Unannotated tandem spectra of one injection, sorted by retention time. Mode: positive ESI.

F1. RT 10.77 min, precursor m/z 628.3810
strong (>30%): 288.8458 439.7784 500.3605 541.2900 542.2912 591.8864
medium (5-30%): 71.0877 223.0930 235.1525 270.1075 316.2548 337.1353 343.1536 356.9595 357.2469 359.2145 363.0835 373.2165 415.2594 447.2855 482.1969 487.4138 497.2223 525.3944 537.4395 541.2697 571.3530 580.7470 585.4443 587.2688 588.3650 601.4224 604.8323

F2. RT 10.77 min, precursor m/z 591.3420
strong (>30%): 207.0724 210.1508 223.0960 225.1174 235.9292 264.1769 277.2167 291.2486 338.2164 356.2148 381.2422 383.2870 393.2802 407.1967 409.2974 433.2566 447.3577 459.3217 476.2751 478.3717 485.3750 487.3617 488.9659 495.3971 507.3155 510.2557 531.3599 531.4014 536.4399 545.2983 546.3715 548.2711 550.1924 551.2546 552.2775

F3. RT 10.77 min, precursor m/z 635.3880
strong (>30%): 513.2861 635.3953
medium (5-30%): 222.1309 236.1561 274.2143 319.2138 321.2466 338.2307 341.1064 344.2720 397.1354 420.3247 432.0869 432.2521 433.5115 435.2808 455.2908 456.2527 467.3783 489.3166 524.2916 531.3176 540.1237 547.3927 569.2412 573.4152 575.4166 578.1248 591.3132 593.3425 599.2720 599.4966 607.3768 631.6648

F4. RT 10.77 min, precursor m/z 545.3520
strong (>30%): 545.3593
medium (5-30%): 97.0399 164.9254 189.0480 199.1034 228.2089 240.1602 240.2676 252.1736 255.0624 259.1234 267.1458 301.2130 305.1024 310.6697 320.0696 320.1248 327.2911 346.2516 355.2387 373.1261 401.3133 417.2859 429.2318 432.3097 462.3571 486.2572 487.3260 489.3180 501.3217 504.2633 505.2986 505.7949 519.3318 524.2352 528.4840

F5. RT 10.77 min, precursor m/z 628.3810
strong (>30%): 541.3029 542.2898
medium (5-30%): 165.1576 191.0877 243.0748 283.2589 314.0926 323.7160 365.0953 377.2365 434.2487 436.1936 459.1270 465.2689 480.3454 498.4039 501.3437 504.0821 506.1822 511.3480 527.3521 528.3907 535.3181 541.2759 543.2981 561.8174 585.3472 587.2349 589.2188 607.3622 610.3542 612.1437

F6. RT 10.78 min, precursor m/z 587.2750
strong (>30%): 541.2824 541.3079 542.2940
medium (5-30%): 83.0867 101.0628 235.1200 381.1718 396.1969 409.1660 461.2722 506.1047 528.2941 547.3246 569.2165
weak (<5%): 96.0911 207.0966 217.0369 284.2049 289.2416 309.1781 387.0938 438.2362 441.2960 465.1512 488.1960 488.3347 501.2857 529.3694 546.3768 560.9853

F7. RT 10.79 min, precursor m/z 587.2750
strong (>30%): 541.2906 542.2963
medium (5-30%): 137.0995 149.1406 219.1401 359.1653 513.2302 535.3711 544.2194 552.4568
weak (<5%): 196.1023 237.0377 247.1192 295.0987 430.2667 443.3025 486.2257 503.2674 529.2588 530.3954 543.3755 547.3196

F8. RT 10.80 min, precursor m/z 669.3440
strong (>30%): 139.1161 174.0237 192.1352 228.9839 261.2569 271.0591 273.1246 281.1850 305.2520 319.7757 327.1662 345.1480 369.2987 413.1985 441.9814 442.2620 489.3189 489.3877 499.0569 501.0836 542.2693 559.8011 564.5172 568.2888 571.3727 575.4785 589.2291 590.8143 595.3781 607.7559 624.4113 629.3231 630.0897 631.4421 638.8137 651.3761

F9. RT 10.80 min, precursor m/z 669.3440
strong (>30%): 105.0715 111.1202 115.0538 115.0828 205.0873 221.0811 240.1236 283.1821 292.1941 317.0134 321.2617 328.1524 331.2510 344.1005 386.7764 403.1477 412.3564 426.2232 472.3216 473.0199 516.3287 523.2966 553.0203 553.2437 572.4878 594.4837 622.2968 629.2940 629.5398 633.3168 634.1825 634.4240 637.4562 638.4026 652.5775 660.8101

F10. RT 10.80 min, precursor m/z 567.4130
strong (>30%): 182.9683 193.1250 242.0424 265.8316 462.7843 475.3858 485.3071 485.3462 486.3822 540.6031
medium (5-30%): 97.0714 134.0709 142.1303 163.0781 233.1561 257.0674 260.1216 277.2159 297.1827 316.9138 317.2708 343.1173 352.2572 380.2389 385.1919 407.2249 447.2620 452.7427 466.3620 485.3584 486.3722 494.3262 524.3563 526.2642 527.1719 550.3422

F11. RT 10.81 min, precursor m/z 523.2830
strong (>30%): 270.1632
medium (5-30%): 121.1011 315.1600 351.2858 357.1077 440.1533 442.1574
weak (<5%): 219.0581 271.1602 300.7644 400.1339 419.3555 422.9558 441.1481

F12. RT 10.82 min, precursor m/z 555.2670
strong (>30%): 128.0300 130.0411 133.0841 207.0716 241.2369 254.0811 299.8728 333.2058 371.2240 378.7593 385.1834 385.1966 392.1873 401.0442 442.2682 466.0092 483.1910 509.3467 510.2682 510.3723 512.2856 513.9822 519.2238
medium (5-30%): 213.0417 430.1832

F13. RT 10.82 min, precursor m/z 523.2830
strong (>30%): 270.1619
medium (5-30%): 111.0883 123.1274 177.0979 188.0269 219.0631 239.0578 244.1466 259.0276 269.1555 271.1702 280.8783 284.1513 289.1756 300.2652 310.0309 314.2049 329.0562 339.9728 356.0522 359.0746 375.2521 407.2443 440.1648 441.1602 442.1669 449.2825 467.2411 469.3131 477.2714 504.4910 505.0785
weak (<5%): 164.0732 203.9066 365.0351 482.2599

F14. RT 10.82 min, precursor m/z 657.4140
strong (>30%): 657.4230
medium (5-30%): 133.0905 148.9684 211.1327 265.1806 330.1602 464.1602 475.1656 539.2510
weak (<5%): 89.0581 107.9654 123.0780 127.0764 181.9485 189.0118 219.0866 234.1463 319.1300 352.9348 387.2814 398.2521 402.2649 432.2661 463.9738 467.2533 488.1876 488.5316 489.9052 491.3915 503.4286 507.2701 569.2771 576.2550 611.3456 616.1851 640.5949

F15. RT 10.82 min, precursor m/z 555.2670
strong (>30%): 89.0551 134.0898 138.0708 149.0928 161.0453 201.0249 205.1530 213.2416 277.0096 290.2035 324.2520 333.1830 350.9072 356.2227 356.2454 366.1503 385.1832 386.2083 411.2984 424.1123 437.2441 448.9623 454.3075 473.2751 479.3833 495.3422 496.3673 511.3940 515.3981 526.4581 537.2495

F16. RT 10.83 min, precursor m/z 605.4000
strong (>30%): 605.4000
medium (5-30%): 67.0574 130.1055 176.0231 183.0624 211.1509 233.1530 259.1381 264.1526 279.0980 282.1833 291.1609 293.0955 354.8814 374.3082 385.1786 386.1693 398.2332 404.2370 411.2346 437.2078 449.3637 495.2524 503.4252 504.0693 514.8795 516.3723 517.3755 517.4308 541.4086 546.2557 547.4445 564.1633 565.3226 588.4442 594.0413

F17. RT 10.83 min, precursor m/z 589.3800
strong (>30%): 589.3792
medium (5-30%): 89.0523 147.0993 177.1679 246.0988 255.2089 265.1651 278.2163 289.1914 304.1290 305.1731 307.1574 311.2496 311.2601 336.1171 343.1490 371.2205 409.1471 417.2931 418.1673 421.1744 444.3209 445.2182 457.2572 489.1602 491.3874 540.8083 543.1888 548.9962 549.2065 550.2756 550.3259 561.8564 568.8098

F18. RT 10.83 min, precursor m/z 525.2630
strong (>30%): 264.1922 357.0952 444.1683 485.1213
medium (5-30%): 100.1089 109.1029 130.0458 133.0869 168.1114 174.0311 177.0842 183.0499 188.0986 192.0381 209.0815 224.1315 234.1159 238.1417 269.1878 309.1685 327.2073 367.9723 382.2188 385.1882 397.2415 421.3530 443.1374 444.1497 449.1829 452.2369 452.2527 465.3493 481.1878 485.1670 489.3263 512.9413

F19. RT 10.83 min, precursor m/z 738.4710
strong (>30%): 738.4731
medium (5-30%): 160.0762 299.1278 317.0605 319.2613 343.1925 392.1788 393.2065 403.1458 443.3697 475.3038 528.1948 539.2595 553.3298 556.7611 597.4749 609.3014 618.1344 655.9988 658.2252 677.3350 697.1218 697.3162 720.5129
weak (<5%): 189.0878 303.1156 358.2736 441.2126 469.3411 494.2203 626.4734 682.2811 683.3530

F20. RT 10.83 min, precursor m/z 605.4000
strong (>30%): 605.4042
medium (5-30%): 220.1420 221.0902 262.1929 265.1164 276.1532 277.1584 281.2013 282.9915 322.1305 331.0314 335.2164 350.2362 361.1753 366.1207 385.1862 401.2763 402.2687 402.4924 443.2288 447.3103 460.7800 465.3660 471.1724 473.1949 491.2904 501.0598 518.3184 521.2119 546.3440 547.3796 559.2342 564.2855 565.2515 587.3560

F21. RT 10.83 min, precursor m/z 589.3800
strong (>30%): 87.0459 131.0744 131.0896 133.0807 141.0891 191.1134 206.0910 223.0968 241.1081 243.9267 274.1481 275.1496 301.0744 303.0111 307.2165 311.2593 318.1213 369.0566 386.1774 396.9704 401.2815 402.3274 408.1885 418.3051 419.3264 427.3595 487.3929 549.1573 553.3077 553.3276 554.4454 555.3629 571.2825 571.3157 572.3456

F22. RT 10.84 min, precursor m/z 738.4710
strong (>30%): 107.0876 123.0367 207.0622 240.0914 295.2096 297.7553 323.1319 374.3088 379.2128 431.1973 435.2258 444.1364 493.3269 493.3407 524.1468 536.3061 539.2182 551.2082 585.0347 596.3611 607.3574 624.0273 624.3459 656.9609 681.5724 685.3445 692.3356 693.0711 698.2560 704.4083 720.4987 723.4118

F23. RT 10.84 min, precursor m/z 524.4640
strong (>30%): 183.0006 208.1149 231.0345 254.3014 323.1865 357.0908 385.1692 403.1256 409.7720 442.1594 443.1559 444.1512 495.2730
medium (5-30%): 83.0868 105.0390 112.1107 125.0606 133.0895 203.1386 223.1084 227.1733 243.1774 265.0938 266.2599 271.0560 271.1728 332.1486 360.3315 398.2036 411.1841 425.3607 426.2347 441.1215 454.2592 489.3180

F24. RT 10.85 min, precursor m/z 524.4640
strong (>30%): 182.1650 442.1496 442.1666 443.1422 443.1662 460.1430
medium (5-30%): 117.0888 127.0797 133.0840 151.0708 195.0854 224.2327 228.9598 264.0970 271.2086 286.9921 301.1766 320.1492 327.2954 338.1648 341.0382 357.1027 359.2129 377.2165 385.1734 386.6871 399.1121 399.1320 407.2786 440.2408 444.2200 444.2490 469.2314 478.3051 489.8325 507.4391

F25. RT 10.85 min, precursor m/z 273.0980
strong (>30%): 102.0979 215.0874 225.8701 230.1107 230.1195 231.1105 246.1405 258.1079 259.1083 259.1401
medium (5-30%): 88.0761 96.0604 102.0893 123.0773 133.0966 135.8679 160.0548 164.0494 178.1171 191.1534 204.1051 216.0964 217.1244 226.8647 229.1005 229.1496 231.0770 231.0988 231.1462 233.1114 243.1206 245.1305 246.1257 256.2662 259.1267 273.0974

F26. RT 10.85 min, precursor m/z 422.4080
strong (>30%): 340.3566
medium (5-30%): 207.0741 207.1912 245.3026 296.3390 324.2964 340.3806 341.3589 341.3792
weak (<5%): 341.2336

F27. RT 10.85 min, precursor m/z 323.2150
strong (>30%): 93.0719 95.0848 108.0866 109.1053 122.0281 123.1160 137.9975 147.0841 166.0915 169.0077 179.0567 183.0929 186.0855 186.1201 214.1237 217.2052 219.2120 224.1432 229.0811 230.1254 239.1724 246.1445 267.7873 273.2400 277.1411 278.1014 279.1191 281.0398 282.2827 282.2936 283.1385 283.2656 306.2310 308.1220 309.1661 323.2181

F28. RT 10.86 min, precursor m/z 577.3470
strong (>30%): 194.1249 275.1700 279.2080 301.3055 377.3063 385.1885 442.2962 442.4113 446.2499 454.2512 454.9727 459.3088 459.3474 462.3431 466.3008 475.3535 489.4005 493.9403 497.2644 516.4114 536.2640 541.4159 543.2938 543.3531 563.7790
medium (5-30%): 168.0784 273.1161 324.0828 385.1745 396.9700 452.0855 457.3279 459.2695 467.1982 467.2965 480.3944

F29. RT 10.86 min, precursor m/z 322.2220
strong (>30%): 109.0316 109.1026 121.1064 123.1207 149.1299 150.0796 158.8786 161.1250 165.1703 168.9940 169.1089 175.1469 177.0637 199.8651 200.2033 203.1758 205.0026 205.2042 219.2096 222.1374 223.0726 223.1526 224.1424 240.1369 252.1309 253.1084 263.1009 273.2704 279.1191 279.1505 281.0549 281.2622 295.0642 304.2069 305.2102 308.0198

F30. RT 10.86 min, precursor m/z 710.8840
strong (>30%): 710.8845
medium (5-30%): 145.1289 199.1341 385.1862 441.2286 483.2282 485.3851 528.6284 534.7098 536.3096 553.9306 609.2797 628.9613 666.3151 670.3865 691.4166
weak (<5%): 203.1608 222.1426 302.1445 323.1739 378.2472 407.2353 500.4738 502.0998 531.2980 545.2512 547.3377 558.3354 634.6544 651.3824 693.6516 693.9181 702.5142

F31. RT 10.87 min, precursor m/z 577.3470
strong (>30%): 251.1954 270.1660 301.0766 301.1474 327.0082 488.0646 497.1134 518.4552 521.2834 536.3250 547.3578
medium (5-30%): 162.0605 200.1370 296.1959 300.9909 312.1990 364.6815 369.0630 389.2328 398.2568 405.1115 417.0275 435.2998 444.2622 448.2735 470.6667 495.3856 503.2556 506.5463 513.2606 531.2631 532.2541 532.3408 536.2852 566.5535 567.0726

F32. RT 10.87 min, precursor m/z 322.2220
strong (>30%): 95.0812 105.0715 107.0847 119.0876 121.0605 122.0926 135.0764 136.1195 159.1129 163.0726 163.1462 173.1273 177.1652 178.1153 183.0467 183.0809 183.0892 192.0931 202.1011 205.1956 208.1295 217.1927 221.1173 221.1505 225.1492 238.0247 238.1169 250.1599 253.9784 277.1923 277.3269 282.2349 282.3043 294.0459 304.1989 306.2072

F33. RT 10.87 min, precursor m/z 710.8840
strong (>30%): 133.0910 221.1185 392.7164 405.1994 429.2089 503.2540 538.1087 543.3358 543.9708 568.9174 571.7885 599.6173 624.1751 631.4505 643.3833 662.6959 675.5089 706.0362
medium (5-30%): 118.0872 145.1171 153.1654 374.1914 375.3004 391.2711 401.3239 423.3439 423.7529 439.0886 461.2632 466.0732 480.3276 580.4348 657.4431 664.3778 665.2557 670.3063

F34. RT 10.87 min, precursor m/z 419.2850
strong (>30%): 110.0335 137.0613 137.0970 243.1505 321.1627 347.2400 360.3132 377.2027 379.1321 379.2067 419.2828
medium (5-30%): 95.0830 99.0806 123.1642 135.1177 161.0172 171.1360 183.0644 193.0829 204.9806 211.0832 233.2217 246.1345 270.0100 337.0674 351.1735 363.1537 373.2088 373.3156 378.2014 378.2194 379.1827 390.2088 392.3010 399.2674 401.3249

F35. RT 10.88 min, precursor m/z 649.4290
strong (>30%): 165.1001 195.0039 221.0810 237.1091 249.1796 263.1996 272.1415 309.2931 319.2373 327.1480 337.1743 347.2141 349.1756 359.1006 382.9748 386.1751 418.3065 450.2794 467.8029 502.2618 512.9802 519.3109 524.9642 543.7751 548.3912 550.0646 566.0592 567.1865 567.2730 589.0544 589.3259 609.3721

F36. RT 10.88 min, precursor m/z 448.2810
strong (>30%): 201.1279 319.1504
medium (5-30%): 123.1166 135.0793 136.0874 146.0751 153.0959 160.0506 173.0582 192.0828 208.0340 209.1140 219.1133 223.1302 225.1155 229.1348 229.1643 230.1379 231.1392 249.1453 257.1846 257.1917 273.1248 273.1474 273.1684 291.2771 301.1386 301.1527 329.2161 339.1935 343.2419 356.2757 362.2120 367.2013 407.2030 431.3608

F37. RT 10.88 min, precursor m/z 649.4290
strong (>30%): 83.0905 148.0777 209.1279 265.1573 323.2459 394.3145 432.2527 434.3260 450.2744 451.2826 509.4638 560.0828 604.3828 609.3847 635.0202
medium (5-30%): 207.0757 267.0915 273.1862 287.0911 330.0343 333.2793 368.7066 369.3408 377.2671 387.1514 409.1352 488.1134 512.3469 532.3685 543.2568 547.0880 564.1978 566.9503 589.3829 591.3403 641.0099

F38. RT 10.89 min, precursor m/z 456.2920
strong (>30%): 100.1081 116.0836 129.0756 135.0463 147.1130 159.1340 165.0349 175.1451 177.1659 193.1633 234.1335 247.0695 247.1322 253.1598 261.2470 275.1081 299.2058 313.2091 318.1058 336.2391 355.2272 371.1571 375.2696 388.1881 389.2529 402.2229 415.2283 415.2375 415.2543 415.2825 416.2343 417.2209 428.2883 429.2507 446.2681 448.3016

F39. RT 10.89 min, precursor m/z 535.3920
strong (>30%): 352.3617
medium (5-30%): 352.3840 353.3583 353.3732 517.4113
weak (<5%): 163.1519 489.2053 535.3913

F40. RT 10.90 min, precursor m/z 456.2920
strong (>30%): 59.0502 267.1719 284.1764 287.1835 334.1816 357.8310 415.2814 415.2977 416.2832
medium (5-30%): 86.1061 133.0895 137.1282 139.0425 143.0872 147.1137 151.0832 157.1234 175.1430 176.0660 221.0822 241.0731 255.1578 283.2759 290.1033 295.1803 345.1279 349.1586 389.2549 413.3167 415.2383 415.3159 416.2295 416.2573 438.4192 443.0102

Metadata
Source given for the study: cover crops
Preparation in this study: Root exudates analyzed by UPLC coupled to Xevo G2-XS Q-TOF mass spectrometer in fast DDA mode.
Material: root exudate
Project: CoverCrop RootExudates LCMS/MS DDA
